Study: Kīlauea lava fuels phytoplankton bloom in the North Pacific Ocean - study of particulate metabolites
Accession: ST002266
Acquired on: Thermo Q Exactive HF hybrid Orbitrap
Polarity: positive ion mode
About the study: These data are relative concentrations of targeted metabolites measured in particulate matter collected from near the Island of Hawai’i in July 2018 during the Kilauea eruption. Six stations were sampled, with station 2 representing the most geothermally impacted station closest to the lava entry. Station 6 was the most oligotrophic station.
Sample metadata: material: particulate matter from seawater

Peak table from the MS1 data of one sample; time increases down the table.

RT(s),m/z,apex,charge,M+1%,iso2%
61,149.0710,2.5e5,-,-,-
61,161.0321,2.1e5,-,-,-
61,172.1332,1.5e5,-,-,-
61,200.9912,4.8e4,-,-,-
61,100.1125,5.6e5,-,-,-
61,174.1489,3.1e5,-,-,-
61,183.5979,1.7e5,-,-,-
61,99.0141,1.1e5,-,-,-
61,170.0270,1.0e5,-,-,-
61,122.0369,8.0e4,-,-,-
61,295.0959,6.9e4,-,-,-
61,186.1125,6.7e4,-,-,-
61,282.0948,6.3e4,-,-,-
61,170.0467,4.4e4,-,-,-
62,160.1080,4.6e5,-,-,-
62,272.1062,1.3e5,-,-,-
62,380.6953,1.3e5,-,-,-
62,294.1003,1.3e5,-,-,-
62,307.0439,7.4e4,-,-,-
62,352.0565,7.1e4,-,-,-
62,228.1051,6.3e4,-,-,-
62,171.0434,5.5e4,-,-,-
62,129.0533,5.4e4,-,-,-
62,229.0722,4.5e4,-,-,-
62,269.1013,8.5e5,-,-,-
62,112.0760,4.7e5,-,-,-
62,215.1390,4.3e5,-,-,-
62,290.0859,3.4e5,-,-,-
62,119.0354,1.8e5,-,-,-
62,236.9853,1.6e5,-,-,-
62,150.0774,1.1e5,-,-,-
62,481.1867,1.0e5,-,-,-
62,175.9131,5.1e4,-,-,-
62,223.1155,4.6e4,-,-,-
62,411.0192,4.5e4,-,-,-
62,152.0682,2.3e5,-,-,-
62,187.1441,1.7e5,-,-,-
62,414.1619,1.7e5,-,-,-
62,199.0577,1.7e5,-,-,-
62,314.1458,1.2e5,-,-,-
62,183.9884,8.5e4,-,-,-
62,196.0282,7.6e4,-,-,-
62,280.9932,5.5e4,-,-,-
62,309.9390,4.9e4,-,-,-
63,206.1210,8.7e5,1,10,-
63,313.1869,3.5e5,1,12,-
63,147.0474,2.4e5,-,-,-
63,328.1325,7.0e4,-,-,-
63,121.1014,6.9e4,-,-,-
63,163.0753,6.4e4,-,-,-
63,157.0285,5.5e4,-,-,-
63,388.2189,4.7e4,-,-,-
63,94.5462,2.3e5,-,-,-
63,416.1776,2.1e5,-,-,-
63,233.0785,1.9e5,-,-,-
63,186.1852,1.0e5,-,-,-
63,264.1079,8.1e4,-,-,-
63,181.1223,6.9e4,-,-,-
63,159.9623,5.3e4,-,-,-
64,301.1394,8.3e5,1,14,-
64,212.1492,7.9e5,1,9,-
64,187.0941,4.3e5,1,10,-
64,133.0860,2.3e5,-,-,-
64,177.1121,1.8e5,-,-,-
64,180.5746,7.4e4,-,-,-
64,190.1438,7.2e4,-,-,-
64,151.0753,6.3e4,-,-,-
64,200.1452,8.6e5,1,8,-
64,199.1489,2.1e5,-,-,-
64,110.0352,1.2e5,-,-,-
64,245.2032,8.0e4,-,-,-
64,389.2031,8.0e4,-,-,-
64,239.1027,7.7e4,-,-,-
64,165.1122,6.6e4,-,-,-
64,234.1158,6.3e4,-,-,-
64,170.9577,5.7e4,-,-,-
64,142.0863,5.5e4,-,-,-
64,168.9606,4.6e4,-,-,-
64,138.0428,4.4e5,-,-,-
64,190.0335,1.8e5,-,-,-
64,314.0917,1.2e5,-,-,-
64,293.0305,1.1e5,-,-,-
64,175.0016,8.3e4,-,-,-
64,169.0486,8.0e4,-,-,-
64,280.1292,7.0e4,-,-,-
64,309.9828,6.3e4,-,-,-
64,220.9982,5.9e4,-,-,-
64,101.0714,5.4e4,-,-,-
64,244.6451,4.5e4,-,-,-
65,199.1805,4.9e5,1,14,-
65,127.0504,4.8e5,-,-,-
65,184.0465,3.3e5,-,-,-
65,231.0839,3.2e5,-,-,-
65,176.1281,2.6e5,-,-,-
65,260.0013,2.3e5,-,-,-
65,177.0546,1.8e5,-,-,-
65,135.1016,1.4e5,-,-,-
65,212.0229,1.1e5,-,-,-
65,209.1019,7.0e4,-,-,-
65,241.1157,6.0e4,-,-,-
65,292.9420,5.2e4,-,-,-
65,219.1339,7.5e5,-,-,-
65,257.1859,2.0e5,-,-,-
65,277.1257,8.0e4,-,-,-
65,140.0342,4.9e4,-,-,-
65,279.0897,4.9e4,-,-,-
65,167.0698,4.5e4,-,-,-
65,286.1761,5.6e4,-,-,-
65,133.9269,5.1e4,-,-,-
66,149.0710,3.4e5,-,-,-
66,131.0605,3.0e5,-,-,-
66,181.1273,1.1e5,-,-,-
66,166.0723,1.0e5,-,-,-
66,274.1760,8.5e4,-,-,-
66,99.0140,7.2e4,-,-,-
66,303.1451,6.1e4,-,-,-
66,361.2081,4.9e4,-,-,-
66,129.0547,4.8e4,-,-,-
66,306.0809,2.2e5,1,24,-
66,294.1812,1.7e5,-,-,-
66,225.0869,1.5e5,-,-,-
66,263.1496,1.3e5,-,-,-
66,241.1045,1.3e5,-,-,-
66,290.1710,8.6e4,-,-,-
66,318.2024,7.4e4,-,-,-
66,124.5917,6.8e4,-,-,-
66,183.9882,6.4e4,-,-,-
66,146.1175,5.7e4,-,-,-
66,165.0644,5.6e4,-,-,-
66,184.5398,4.8e4,-,-,-
66,186.0386,6.1e5,-,-,-
66,217.1546,4.1e5,1,13,-
66,112.0509,1.4e5,-,-,-
66,165.0537,1.1e5,-,-,-
66,408.1224,7.2e4,-,-,-
66,220.1373,7.1e4,-,-,-
67,189.1234,6.5e5,1,8,-
67,253.1182,2.1e5,-,-,-
67,123.0806,1.0e5,-,-,-
67,298.0898,9.7e4,-,-,-
67,288.1918,6.3e4,-,-,-
67,276.1078,5.8e5,1,12,-
67,321.1657,3.1e5,1,15,-
67,211.1054,5.5e4,-,-,-
67,127.1248,4.4e5,-,-,-
67,223.0940,4.4e5,1,11,-
67,138.0549,1.1e5,-,-,-
67,109.0923,1.1e5,-,-,-
67,110.0985,7.3e4,-,-,-
67,161.0961,5.4e4,-,-,-
67,311.1237,5.2e4,-,-,-
67,108.0860,4.4e4,-,-,-
67,173.1302,4.0e5,-,-,-
67,180.0516,1.6e5,-,-,-
67,218.1750,9.3e4,-,-,-
67,171.1013,6.4e4,-,-,-
67,126.1186,4.7e4,-,-,-
67,172.1238,4.5e4,-,-,-
67,362.1921,4.4e4,-,-,-
68,149.0597,2.1e5,-,-,-
68,107.0495,1.9e5,-,-,-
68,131.0492,1.7e5,-,-,-
68,188.0682,1.1e5,-,-,-
68,250.0387,9.6e4,-,-,-
68,143.0703,9.5e4,-,-,-
68,93.0704,9.1e4,-,-,-
68,167.0834,8.1e4,-,-,-
68,210.0502,6.9e4,-,-,-
68,105.0702,6.3e4,-,-,-
68,167.0701,5.1e4,-,-,-
68,143.1179,4.8e4,-,-,-
68,234.0612,4.4e4,-,-,-
68,206.1387,3.6e5,-,-,-
68,121.0650,8.2e4,-,-,-
68,135.0805,5.9e4,-,-,-
68,121.0780,5.4e4,-,-,-
69,165.0910,2.1e5,-,-,-
69,119.0858,1.3e5,-,-,-
69,304.1866,8.1e4,-,-,-
69,183.1016,2.3e5,-,-,-
69,181.0260,1.7e5,-,-,-
69,110.5219,1.5e5,-,-,-
69,314.0916,1.1e5,-,-,-
69,137.0961,9.7e4,-,-,-
69,226.0838,6.6e4,-,-,-
69,171.1011,6.5e4,-,-,-
69,166.9431,6.2e4,-,-,-
69,220.1180,6.0e4,-,-,-
69,213.2831,4.9e4,-,-,-
69,201.1471,4.7e4,-,-,-
69,331.1975,4.5e4,-,-,-
69,214.9005,4.4e4,-,-,-
69,246.1700,1.4e5,-,-,-
69,152.1070,5.1e4,-,-,-
70,162.0774,3.9e5,-,-,-
70,260.1604,2.7e5,-,-,-
70,103.0869,1.8e5,-,-,-
70,147.0804,8.9e4,-,-,-
70,307.1263,7.5e4,-,-,-
70,253.1067,2.2e5,-,-,-
70,153.0910,1.3e5,-,-,-
70,99.0141,9.9e4,-,-,-
70,286.1412,6.0e4,-,-,-
71,267.1339,1.6e5,-,-,-
71,274.0909,7.8e4,-,-,-
71,119.0356,5.5e4,-,-,-
71,313.1757,6.5e5,1,16,-
71,247.1288,2.0e5,-,-,-
71,183.9883,7.1e4,-,-,-
71,296.1161,6.8e4,-,-,-
71,200.1644,5.7e4,-,-,-
71,217.1930,5.1e4,-,-,-
71,317.1819,4.6e4,-,-,-
71,187.0940,8.5e4,-,-,-
71,186.1124,5.7e4,-,-,-
71,225.1209,5.5e4,-,-,-
71,255.2066,5.0e4,-,-,-
71,180.0879,4.9e4,-,-,-
71,231.9708,4.5e4,-,-,-
72,171.1013,6.6e4,-,-,-
72,165.1121,4.8e4,-,-,-
72,119.0606,2.1e5,-,-,-
72,159.9691,5.3e5,-,-,-
72,233.1495,2.9e5,-,-,-
72,90.9482,1.4e5,-,-,-
72,116.9722,9.0e4,-,-,-
72,252.0456,4.6e4,-,-,-
72,118.9676,4.5e4,-,-,-
72,181.0971,4.4e4,-,-,-
73,198.0622,6.5e4,-,-,-
73,105.0037,5.0e4,-,-,-
73,107.9508,4.7e4,-,-,-
73,182.0673,5.2e5,1,7,-
73,157.0835,2.6e5,-,-,-
73,135.1016,2.0e5,-,-,-
73,281.1132,5.9e4,-,-,-
73,213.2831,5.8e4,-,-,-
73,214.9004,5.4e4,-,-,-
73,167.0701,4.4e4,-,-,-
73,131.9743,9.5e5,-,-,-
73,294.1448,1.4e5,-,-,-
73,180.0516,1.0e5,-,-,-
73,322.1874,9.0e4,-,-,-
73,183.9882,6.6e4,-,-,-
74,269.1132,1.3e5,-,-,-
74,332.1816,9.3e4,-,-,-
74,138.0428,8.9e4,-,-,-
74,115.0392,8.8e4,-,-,-
74,345.1657,4.9e4,-,-,-
74,212.0229,4.5e4,-,-,-
74,141.9586,5.0e5,-,-,-
74,275.0750,2.8e5,-,-,-
74,253.0931,2.6e5,-,-,-
74,298.1509,8.8e4,-,-,-
74,171.1014,6.6e4,-,-,-
74,125.9612,6.6e4,-,-,-
74,122.0602,1.9e5,-,-,-
75,146.9613,1.4e5,-,-,-
75,135.1169,5.1e4,-,-,-
75,97.0081,5.3e4,-,-,-
75,148.9770,6.3e5,-,-,-
75,279.1373,5.8e4,-,-,-
76,176.9719,5.7e5,-,-,-
76,149.0234,5.3e5,-,-,-
76,149.0449,3.9e5,-,-,-
76,215.0894,2.1e5,-,-,-
76,122.0602,1.7e5,-,-,-
76,195.9587,1.6e5,-,-,-
76,359.2290,6.1e4,-,-,-
76,159.0110,5.5e4,-,-,-
76,239.1026,1.3e5,-,-,-
76,99.0141,1.0e5,-,-,-
76,200.9911,6.1e4,-,-,-
76,260.1508,4.9e4,-,-,-
76,130.9665,3.3e5,-,-,-
76,243.1340,1.2e5,-,-,-
76,296.1241,7.1e4,-,-,-
76,142.9963,5.4e4,-,-,-
77,283.1263,6.6e4,-,-,-
77,135.0441,6.1e4,-,-,-
77,183.1016,1.4e5,-,-,-
77,265.1217,5.7e4,-,-,-
77,214.1152,5.3e4,-,-,-
77,123.0489,4.6e4,-,-,-
78,245.0955,1.1e5,-,-,-
78,171.1012,5.8e4,-,-,-
78,167.0702,5.3e4,-,-,-
78,183.0992,1.9e5,-,-,-
78,142.0038,9.7e4,-,-,-
78,179.0815,5.5e4,-,-,-
78,108.5179,4.6e4,-,-,-
78,244.1543,4.4e4,-,-,-
78,143.1067,3.1e5,-,-,-
78,99.0141,9.5e4,-,-,-
78,180.0879,6.8e4,-,-,-
78,170.0560,6.7e4,-,-,-
79,180.9898,9.4e4,-,-,-
79,214.9005,5.3e4,-,-,-
79,213.2830,5.3e4,-,-,-
79,210.0584,4.2e5,-,-,-
79,160.0968,3.9e5,-,-,-
79,253.1183,2.2e5,-,-,-
79,98.0969,1.5e5,-,-,-
79,110.5220,1.5e5,-,-,-
79,216.0960,1.4e5,-,-,-
79,122.0369,9.6e4,-,-,-
79,263.1965,8.8e4,-,-,-
79,142.0863,8.7e4,-,-,-
79,277.1048,6.2e4,-,-,-
79,182.0793,5.4e4,-,-,-
79,318.1660,4.8e4,-,-,-
79,133.0860,5.4e4,-,-,-
79,260.1130,4.7e4,-,-,-
80,231.1202,1.9e5,-,-,-
80,201.1098,1.5e5,-,-,-
80,209.1385,1.2e5,-,-,-
80,141.9834,9.3e4,-,-,-
80,297.1081,4.4e4,-,-,-
80,290.0859,2.4e5,-,-,-
80,147.0553,1.8e5,-,-,-
80,223.1077,1.4e5,-,-,-
80,153.0538,8.4e4,-,-,-
80,253.1281,8.2e4,-,-,-
80,331.1975,5.7e4,-,-,-
81,178.1226,6.2e5,1,11,-
81,275.1101,1.2e5,-,-,-
81,111.0444,1.1e5,-,-,-
81,270.1548,8.4e4,-,-,-
81,125.0711,5.4e4,-,-,-
81,310.1397,9.3e4,-,-,-
81,274.1761,7.9e4,-,-,-
81,142.0975,5.8e4,-,-,-
81,284.0990,4.8e4,-,-,-
81,298.1860,4.4e4,-,-,-
82,116.0167,4.1e5,-,-,-
82,110.5219,1.5e5,-,-,-
82,246.0544,6.6e4,-,-,-
82,184.1696,5.4e5,1,12,-
82,182.0525,1.5e5,-,-,-
82,232.1543,1.5e5,-,-,-
82,290.2325,1.2e5,-,-,-
82,327.0500,7.0e4,-,-,-
82,148.5224,6.1e4,-,-,-
82,200.9907,4.7e4,-,-,-
82,117.0549,4.6e4,-,-,-
83,265.0795,3.3e5,-,-,-
83,282.1197,1.3e5,-,-,-
83,243.0977,1.2e5,-,-,-
83,174.0637,6.1e4,-,-,-
83,170.5444,5.4e4,-,-,-
83,111.5222,5.2e4,-,-,-
83,226.0386,6.6e4,-,-,-
83,304.1867,6.0e4,-,-,-
84,293.1053,5.9e4,-,-,-
84,237.1233,2.6e5,-,-,-
84,200.9911,4.6e4,-,-,-
84,237.0870,6.0e4,-,-,-
85,124.0414,3.6e5,-,-,-
85,110.5220,2.3e5,-,-,-
85,359.1813,2.1e5,-,-,-
85,178.0723,1.1e5,-,-,-
85,295.1289,1.1e5,-,-,-
85,285.1445,9.3e4,-,-,-
85,172.9962,4.8e4,-,-,-
86,239.1754,3.0e5,1,15,-
86,345.2021,2.8e5,1,18,-
86,311.1238,9.6e4,-,-,-
86,263.1966,7.5e4,-,-,-
86,332.1816,6.2e4,-,-,-
87,153.1022,1.5e5,-,-,-
87,362.1810,1.0e5,-,-,-
87,141.9835,8.5e4,-,-,-
87,325.1507,5.6e4,-,-,-
87,200.9907,5.1e4,-,-,-
87,332.2180,8.5e4,-,-,-
88,466.7381,9.5e4,2,37,-
88,140.1434,5.1e4,-,-,-
88,124.0871,1.2e5,-,-,-
88,142.0863,6.8e4,-,-,-
88,171.1015,6.1e4,-,-,-
88,247.1666,4.4e5,1,14,-
88,226.1438,1.2e5,-,-,-
88,246.0366,1.2e5,-,-,-
88,229.1182,7.8e4,-,-,-
89,157.0859,1.1e5,-,-,-
89,282.1197,1.0e5,-,-,-
89,230.0594,5.2e4,-,-,-
90,147.0553,1.4e5,-,-,-
90,199.0576,6.2e4,-,-,-
90,172.5894,4.5e4,-,-,-
90,159.0652,2.4e5,-,-,-
90,229.1547,8.6e5,1,11,-
90,209.1385,6.0e4,-,-,-
90,149.0710,4.7e4,-,-,-
91,155.0702,7.0e4,-,-,-
91,169.0859,6.9e4,-,-,-
91,200.9911,6.2e4,-,-,-
91,170.0811,4.8e4,-,-,-
91,222.6037,4.5e4,-,-,-
91,248.1315,6.7e4,-,-,-
